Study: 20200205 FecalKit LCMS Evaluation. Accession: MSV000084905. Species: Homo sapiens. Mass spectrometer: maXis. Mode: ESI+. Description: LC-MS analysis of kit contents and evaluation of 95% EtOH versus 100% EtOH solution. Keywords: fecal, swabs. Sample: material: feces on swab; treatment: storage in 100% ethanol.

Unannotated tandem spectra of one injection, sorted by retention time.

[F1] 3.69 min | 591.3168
225.122[331];
285.147[419];
299.163[9999];
300.167[2673];
301.169[370];
345.171[1338];
423.246[445];
467.236[317];
470.260[1305];
591.318[8881]

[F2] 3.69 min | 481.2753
99.015[1145];
409.230[1141];
421.251[818];
427.243[1827];
445.252[1229];
463.265[9999];
464.268[3484];
465.267[649];
479.201[809];
481.276[7328]

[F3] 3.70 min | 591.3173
225.122[466];
285.147[307];
299.163[9999];
300.168[1975];
345.171[1645];
423.245[333];
470.260[1323];
591.318[5605]

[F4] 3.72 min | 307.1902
122.070[3142];
126.066[483];
164.086[1048];
182.098[9999];
183.102[1167];
247.166[2060];
248.169[345];
289.179[483];
307.191[5239]

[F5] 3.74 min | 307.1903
122.070[2868];
126.066[446];
164.086[949];
182.098[9999];
183.101[1086];
247.166[1977];
248.169[314];
289.179[558];
307.191[5307]

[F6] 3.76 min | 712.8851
120.056[6581];
136.050[7987];
180.082[8925];
182.099[4904];
307.193[6830];
411.262[7382];
464.243[5566];
573.802[6391];
630.341[7655];
638.298[9999]

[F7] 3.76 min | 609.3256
124.050[592];
180.082[9999];
181.085[728];
300.168[434];
301.144[323];
303.159[4167];
304.162[1550];
317.141[327];
607.312[1241];
609.332[1183]

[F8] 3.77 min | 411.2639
116.045[1129];
161.081[749];
180.085[1308];
276.087[659];
363.168[739];
369.141[839];
396.659[659];
409.197[1239];
409.242[1318];
411.265[9999]

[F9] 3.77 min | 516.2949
180.084[2464];
202.065[1677];
208.043[2060];
209.114[2202];
228.045[1677];
337.241[2202];
338.245[1637];
462.264[9999];
463.270[3274];
480.276[2646]

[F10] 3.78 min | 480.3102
180.079[608];
271.127[284];
359.151[1271];
382.339[6664];
383.342[1531];
384.341[291];
400.349[1969];
401.354[802];
463.258[271];
480.312[9999]

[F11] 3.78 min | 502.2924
81.002[369];
180.080[1389];
236.052[402];
299.124[354];
380.327[402];
382.338[6757];
383.341[1805];
481.221[487];
500.275[392];
502.294[9999]

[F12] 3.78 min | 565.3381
166.065[2450];
180.082[3823];
287.165[2261];
315.155[4333];
422.238[7524];
423.238[3701];
547.327[9999];
548.328[3325];
563.352[3674];
565.335[9823]

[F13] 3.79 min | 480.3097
166.062[448];
180.082[1321];
331.154[852];
359.150[1626];
380.322[819];
382.340[7821];
383.344[2364];
400.350[2815];
478.293[463];
480.309[9999]

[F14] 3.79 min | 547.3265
180.083[1374];
225.122[992];
272.139[2756];
297.148[1584];
298.155[6078];
299.164[979];
422.236[2795];
423.242[1236];
545.308[2575];
547.326[9999]

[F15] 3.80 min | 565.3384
180.084[4829];
300.175[2702];
315.161[2494];
394.204[2795];
422.237[9013];
423.245[4277];
424.258[4631];
547.327[7455];
563.351[4028];
565.337[9999]

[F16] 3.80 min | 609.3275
124.050[860];
180.082[9999];
181.087[1063];
287.125[669];
303.159[9701];
304.161[2165];
482.226[923];
484.238[1157];
607.313[1315];
609.328[2685]

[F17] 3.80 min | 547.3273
225.122[1512];
271.131[864];
272.139[2290];
297.147[2942];
298.156[6308];
299.160[1241];
422.240[3523];
423.242[1426];
545.308[3903];
547.328[9999]

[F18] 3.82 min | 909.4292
180.079[547];
293.173[559];
550.255[454];
565.272[565];
595.343[495];
620.316[448];
643.260[2119];
644.262[1065];
907.374[547];
909.433[9999]

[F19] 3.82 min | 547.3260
180.081[1391];
271.129[1208];
272.139[1911];
297.147[2355];
298.155[4052];
299.152[1157];
422.236[2700];
545.307[2793];
545.358[1467];
547.326[9999]

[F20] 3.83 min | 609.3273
164.050[768];
180.082[9999];
181.084[749];
182.062[431];
303.159[7641];
304.161[1212];
482.222[1069];
484.240[735];
607.315[760];
609.329[2345]

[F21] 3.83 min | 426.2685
122.070[689];
126.063[676];
137.034[676];
176.025[809];
198.097[967];
272.141[702];
293.175[1201];
301.178[3293];
424.250[676];
426.268[9999]

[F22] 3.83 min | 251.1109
83.016[1782];
123.020[1848];
131.064[1319];
151.058[1221];
182.026[1319];
192.924[1617];
193.064[2376];
206.066[1254];
210.134[1286];
251.114[9999]

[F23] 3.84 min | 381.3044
83.054[2414];
117.075[1317];
120.051[2219];
121.063[1415];
159.057[1610];
279.102[1512];
305.171[1341];
363.293[3122];
379.202[1415];
381.302[9999]

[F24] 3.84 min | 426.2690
120.052[1448];
166.064[1252];
168.080[1372];
180.086[1885];
287.092[1282];
293.177[1523];
301.143[1372];
301.182[5126];
302.180[2036];
426.273[9999]

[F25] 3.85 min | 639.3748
301.143[1299];
343.155[1601];
344.163[3217];
345.165[815];
468.245[6679];
469.249[1803];
593.333[9999];
594.337[3757];
595.343[935];
639.375[4604]

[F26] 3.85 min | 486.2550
168.078[1900];
180.082[9999];
194.063[4336];
293.177[2079];
294.180[1352];
305.177[1352];
361.157[1161];
383.335[1301];
484.253[1276];
486.254[7450]

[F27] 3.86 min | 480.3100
382.338[9999];
383.342[3296];
384.344[468];
480.309[2622]

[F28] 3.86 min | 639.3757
285.145[1365];
301.142[1734];
329.138[1290];
343.156[2282];
344.162[5898];
468.244[8905];
469.249[2666];
593.332[9999];
594.337[4145];
639.375[4926]

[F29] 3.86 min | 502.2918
180.083[1058];
210.060[609];
382.339[9999];
383.343[3708];
384.342[306];
500.228[371];
502.291[9042]

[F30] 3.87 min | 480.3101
382.338[9999];
383.342[2673];
384.345[478];
480.310[2536]

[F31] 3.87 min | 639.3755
180.081[2276];
301.142[1683];
343.154[2490];
344.163[6274];
345.164[1909];
468.245[9115];
469.251[2722];
593.332[9999];
594.334[4509];
639.373[5029]

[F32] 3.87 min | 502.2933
164.049[402];
168.075[542];
180.082[1326];
382.339[9999];
383.341[4030];
384.342[569];
408.201[424];
470.269[547];
471.227[451];
502.291[7416]

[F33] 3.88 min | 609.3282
124.049[562];
164.049[658];
180.082[9999];
181.085[1100];
303.159[8734];
304.161[1402];
305.173[668];
484.240[2656];
485.246[993];
609.330[2925]

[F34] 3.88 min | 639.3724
180.082[7172];
303.162[2898];
343.153[1837];
344.163[5927];
347.149[2729];
468.247[7714];
593.333[9999];
594.336[2632];
637.318[2140];
639.376[4721]

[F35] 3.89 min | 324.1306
120.056[2417];
174.000[2364];
177.102[1191];
180.083[9999];
190.065[1383];
192.015[1647];
220.010[4255];
238.023[6811];
256.035[2224];
303.156[1471]

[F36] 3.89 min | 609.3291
124.049[908];
164.049[591];
180.082[9999];
181.086[1021];
303.160[9667];
304.163[1782];
305.175[1130];
484.241[2949];
485.244[1252];
609.329[3281]

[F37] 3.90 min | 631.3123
168.081[1174];
180.083[4245];
181.086[1439];
202.067[1919];
303.161[1582];
325.140[2326];
329.137[6264];
331.150[1409];
629.346[1276];
631.309[9999]

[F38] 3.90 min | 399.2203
107.021[770];
150.068[717];
168.081[6518];
169.086[879];
180.081[809];
274.130[2489];
275.160[1057];
293.174[9999];
294.180[1367];
399.221[5624]

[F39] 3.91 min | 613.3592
180.082[9999];
181.084[1102];
303.155[407];
304.164[392];
305.175[3557];
306.178[529];
613.359[1433]

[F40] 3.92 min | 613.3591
180.082[9999];
181.085[1133];
303.160[332];
305.174[4270];
306.179[616];
613.359[1861]

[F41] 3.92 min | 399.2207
107.021[2346];
150.068[2262];
168.081[9999];
169.084[836];
180.083[817];
274.129[1848];
275.162[1633];
293.174[6987];
294.177[987];
399.221[4284]

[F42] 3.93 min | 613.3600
180.081[9999];
181.085[873];
305.175[4074];
306.178[867];
613.359[1821]

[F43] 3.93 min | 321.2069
126.065[589];
136.087[2978];
167.073[378];
178.106[1093];
194.101[765];
195.099[520];
196.115[9999];
197.119[1357];
261.183[1189];
321.206[5112]

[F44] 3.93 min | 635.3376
148.050[787];
180.081[3105];
202.067[2549];
204.043[1516];
206.062[773];
329.137[1380];
331.152[9999];
332.156[2240];
347.149[1380];
635.341[7792]

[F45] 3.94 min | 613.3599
180.082[9999];
181.086[1086];
305.175[3935];
306.179[773];
613.360[1727]

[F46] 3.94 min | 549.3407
180.083[1159];
299.163[9999];
300.169[4008];
301.178[3640];
302.181[1065];
424.253[2658];
425.255[934];
426.268[1654];
547.326[4575];
549.343[8896]

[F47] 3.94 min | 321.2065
123.088[1065];
126.066[2634];
136.087[8461];
194.103[1286];
196.116[9999];
197.118[1953];
261.179[3462];
262.183[1095];
263.071[947];
321.207[6850]

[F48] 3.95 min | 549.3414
225.123[430];
299.163[4741];
300.171[5014];
301.176[2922];
302.183[431];
424.254[1384];
425.257[959];
426.269[1271];
547.327[2173];
549.341[9999]

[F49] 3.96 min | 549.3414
225.122[579];
241.153[471];
299.163[4758];
300.171[6254];
301.176[1826];
424.253[892];
425.261[1088];
426.267[554];
547.328[556];
549.341[9999]

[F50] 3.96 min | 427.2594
137.038[489];
148.088[393];
152.052[484];
168.079[388];
180.080[638];
338.159[547];
373.267[494];
425.201[427];
425.237[412];
427.260[9999]

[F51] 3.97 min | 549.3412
225.122[593];
241.154[521];
271.130[531];
299.163[5366];
300.170[7621];
301.175[1587];
424.254[832];
425.260[1191];
426.266[459];
549.342[9999]

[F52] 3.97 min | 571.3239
202.070[561];
321.144[2082];
322.155[2303];
323.164[1349];
324.171[572];
327.157[717];
446.240[2065];
448.249[1628];
449.248[717];
571.324[9999]

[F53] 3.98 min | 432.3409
100.995[693];
146.006[1875];
147.089[716];
168.081[937];
180.082[1006];
414.332[9999];
415.333[4184];
430.222[831];
430.247[823];
432.340[6806]

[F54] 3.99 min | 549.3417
225.122[458];
227.137[490];
271.130[514];
285.147[419];
299.163[5283];
300.171[7651];
301.174[1470];
424.253[673];
425.261[1118];
549.342[9999]

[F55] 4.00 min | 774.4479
180.081[3000];
197.089[1802];
303.163[729];
345.170[1653];
357.172[8388];
358.175[1760];
482.260[1009];
649.361[3613];
650.368[2585];
774.447[9999]

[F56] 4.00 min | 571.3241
148.052[671];
180.080[710];
321.150[1255];
322.154[2934];
323.159[868];
402.242[460];
446.236[2184];
447.243[811];
448.251[1206];
571.324[9999]

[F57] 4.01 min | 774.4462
180.083[1916];
197.088[1245];
345.168[1583];
357.172[6230];
358.176[1898];
470.262[539];
482.262[550];
649.362[3686];
650.361[1454];
774.448[9999]

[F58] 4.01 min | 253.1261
105.043[447];
180.050[521];
201.075[447];
203.082[447];
207.047[1005];
207.121[886];
209.028[402];
217.114[429];
226.087[447];
253.126[9999]

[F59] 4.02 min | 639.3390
168.044[579];
180.082[9999];
181.085[1154];
305.175[1434];
345.172[551];
347.151[9237];
348.155[1900];
470.260[765];
636.347[367];
639.341[2455]

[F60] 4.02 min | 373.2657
105.043[1189];
133.077[1088];
145.080[970];
147.093[1095];
159.097[1957];
180.082[1017];
185.114[1291];
355.255[9999];
356.255[3037];
373.264[5014]

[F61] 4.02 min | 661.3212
148.050[436];
180.081[1363];
202.065[2153];
315.156[2431];
327.156[807];
357.133[5517];
358.137[1543];
367.154[421];
369.139[538];
661.322[9999]

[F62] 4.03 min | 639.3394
168.044[513];
180.082[9999];
181.085[1244];
305.174[1354];
345.171[583];
347.151[9579];
348.154[1953];
470.260[769];
639.340[2253]

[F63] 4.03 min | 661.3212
148.048[651];
180.082[2444];
202.064[2285];
315.156[3581];
316.162[590];
327.158[1534];
357.132[7460];
358.136[1094];
369.132[1024];
661.321[9999]

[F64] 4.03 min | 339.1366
126.063[745];
180.082[9999];
181.086[918];
189.998[1225];
206.030[741];
208.010[2147];
226.025[1148];
244.040[591];
331.118[657];
339.136[557]

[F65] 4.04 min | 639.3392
168.045[576];
180.082[8481];
181.085[954];
305.175[1725];
306.180[339];
345.172[373];
347.151[9999];
348.155[2084];
470.260[779];
639.340[2355]

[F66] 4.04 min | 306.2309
80.018[1158];
81.021[67];
86.072[52];
97.035[112];
121.074[61];
126.066[62];
180.083[430];
182.098[58];
291.157[104];
306.231[9999]

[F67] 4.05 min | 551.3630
241.155[485];
299.164[1461];
300.170[2411];
301.179[5019];
302.182[1117];
425.260[460];
426.268[4736];
427.272[1629];
549.342[2435];
551.357[9999]

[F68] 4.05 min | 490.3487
161.110[2154];
255.195[986];
273.207[1855];
383.288[1181];
384.290[613];
412.315[1054];
430.327[4760];
431.330[1462];
472.340[611];
490.351[9999]

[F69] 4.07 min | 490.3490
161.110[923];
255.196[428];
273.208[1263];
383.285[696];
412.315[1037];
413.315[326];
430.326[3791];
431.330[1136];
472.339[702];
490.350[9999]

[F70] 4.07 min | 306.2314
80.018[1131];
83.056[55];
93.040[56];
180.082[186];
250.172[108];
306.231[9999]

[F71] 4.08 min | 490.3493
161.111[924];
255.196[773];
273.208[1252];
383.287[900];
412.314[1068];
413.318[338];
430.326[3989];
431.329[1429];
472.339[709];
490.348[9999]

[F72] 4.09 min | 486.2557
161.110[1896];
255.197[1445];
273.206[2817];
345.135[1080];
361.166[2481];
383.285[1643];
412.314[2724];
430.327[6581];
472.336[1088];
486.257[9999]

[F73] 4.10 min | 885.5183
343.156[5375];
344.158[1488];
468.251[1941];
510.256[1365];
591.315[1348];
635.348[2829];
636.353[1795];
760.433[2695];
883.499[2170];
885.515[9999]

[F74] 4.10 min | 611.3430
150.068[6406];
166.064[2988];
168.081[9999];
180.081[5620];
275.160[3215];
291.156[1297];
293.174[8183];
294.178[1363];
609.319[1830];
611.344[5444]

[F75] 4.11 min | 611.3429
150.068[4721];
166.065[1112];
168.081[5859];
180.082[2741];
275.160[2346];
293.173[9999];
294.178[1545];
305.176[1516];
609.322[1205];
611.346[8261]

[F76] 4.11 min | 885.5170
180.079[1653];
343.155[5078];
344.159[1304];
468.240[1771];
510.260[1102];
635.343[3227];
636.355[1200];
760.431[2208];
883.507[1963];
885.519[9999]

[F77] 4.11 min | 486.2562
161.110[3300];
255.196[3393];
273.208[4646];
346.143[1238];
361.167[1181];
383.289[2348];
412.314[4480];
430.325[9999];
472.337[1870];
486.256[5561]

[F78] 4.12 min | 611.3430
150.068[3789];
151.072[637];
168.081[7704];
169.082[761];
180.082[2622];
275.163[2859];
293.174[9999];
294.178[1974];
305.172[767];
611.344[8471]

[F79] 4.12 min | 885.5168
180.083[1329];
343.153[4506];
344.159[1810];
466.232[1262];
468.245[2217];
635.345[2988];
760.435[2048];
761.437[976];
883.492[923];
885.517[9999]

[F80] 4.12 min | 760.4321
164.048[576];
180.080[1438];
305.176[373];
343.155[9999];
344.159[1671];
345.157[321];
460.251[336];
468.248[948];
472.250[731];
760.430[3537]

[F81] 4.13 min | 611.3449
150.069[4004];
168.080[6616];
180.082[2634];
233.147[768];
275.162[2722];
293.173[9999];
294.177[1520];
305.172[784];
321.172[1017];
611.343[7099]

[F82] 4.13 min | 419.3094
145.077[3549];
180.082[3213];
251.164[7406];
257.172[2566];
347.267[2280];
365.273[9999];
383.287[3315];
401.293[3859];
417.213[3161];
419.309[4040]

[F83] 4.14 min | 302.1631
112.048[1556];
123.018[3613];
164.085[2066];
169.044[1940];
179.109[1328];
180.082[1121];
215.053[1838];
243.133[2646];
300.144[2710];
302.164[9999]

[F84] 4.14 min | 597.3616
166.064[1228];
180.080[4423];
305.174[1809];
345.170[5048];
346.174[972];
430.263[3044];
431.272[977];
470.262[4631];
471.263[1363];
595.350[9999]

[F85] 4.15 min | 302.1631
112.049[1129];
123.018[1800];
138.067[841];
141.045[636];
179.110[617];
180.082[1041];
215.100[655];
243.135[2240];
300.147[1232];
302.163[9999]

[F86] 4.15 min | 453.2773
95.058[459];
180.082[911];
295.137[260];
302.110[324];
351.242[305];
393.255[392];
406.302[881];
451.236[410];
451.267[376];
453.279[9999]

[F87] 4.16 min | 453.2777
168.080[359];
180.081[935];
181.071[283];
295.183[356];
351.239[458];
393.254[709];
399.317[715];
406.299[528];
451.250[419];
453.279[9999]

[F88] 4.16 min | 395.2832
87.062[1014];
131.058[536];
147.055[565];
175.056[841];
273.171[939];
359.259[1054];
377.274[5771];
378.272[749];
393.249[812];
395.284[9999]

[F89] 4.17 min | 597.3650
168.081[1191];
180.082[9999];
181.085[1191];
305.174[4633];
306.178[1251];
345.171[4550];
430.266[8637];
431.272[2798];
470.260[4992];
595.348[8930]

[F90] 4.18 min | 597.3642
166.065[1599];
180.082[9999];
245.149[1463];
305.174[3635];
345.171[4958];
430.265[9984];
431.270[1898];
470.261[5439];
471.263[1744];
595.349[8373]

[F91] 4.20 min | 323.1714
126.066[838];
132.055[638];
145.073[567];
180.087[803];
242.101[732];
288.153[626];
305.202[1074];
313.176[873];
319.128[543];
323.175[9999]

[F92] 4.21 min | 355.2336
137.075[1214];
159.095[992];
168.078[1335];
181.083[2186];
261.083[1335];
322.673[972];
346.172[992];
353.169[1174];
353.224[1599];
355.239[9999]

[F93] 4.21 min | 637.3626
180.081[6596];
204.081[1604];
222.095[9604];
223.127[4143];
327.115[3188];
327.152[1766];
345.124[9999];
345.168[5532];
347.168[2324];
373.161[2522]

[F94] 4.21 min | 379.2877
135.057[511];
163.052[557];
199.094[519];
245.174[680];
273.170[730];
344.247[1512];
361.277[7201];
362.278[2639];
363.283[513];
379.289[9999]

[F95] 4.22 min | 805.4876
148.089[1545];
180.081[9999];
209.111[1228];
303.159[1421];
305.175[2588];
343.191[1578];
388.217[2400];
501.305[2130];
513.304[5854];
514.307[1603]

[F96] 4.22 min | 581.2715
159.069[1118];
180.082[2712];
207.071[797];
356.173[766];
455.174[756];
479.242[787];
494.272[724];
579.262[1014];
579.327[973];
581.276[9999]

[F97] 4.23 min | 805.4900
148.089[2080];
180.082[9999];
305.174[1654];
343.191[1592];
388.215[3049];
501.303[2768];
502.308[1049];
513.303[7289];
514.310[3081];
805.491[1981]

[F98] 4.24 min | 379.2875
147.055[465];
175.054[358];
175.092[456];
245.175[559];
273.173[531];
290.200[522];
344.249[1900];
361.277[9174];
362.282[2544];
379.288[9999]

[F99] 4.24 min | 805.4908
148.089[1927];
180.081[9999];
209.110[1318];
305.176[2817];
343.192[1522];
388.217[4206];
501.305[3879];
513.303[8481];
514.308[2497];
805.487[1483]

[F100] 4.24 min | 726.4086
180.083[7192];
181.084[793];
305.173[915];
309.132[9999];
310.136[1772];
432.202[603];
434.221[2556];
435.227[911];
724.405[512];
726.409[956]
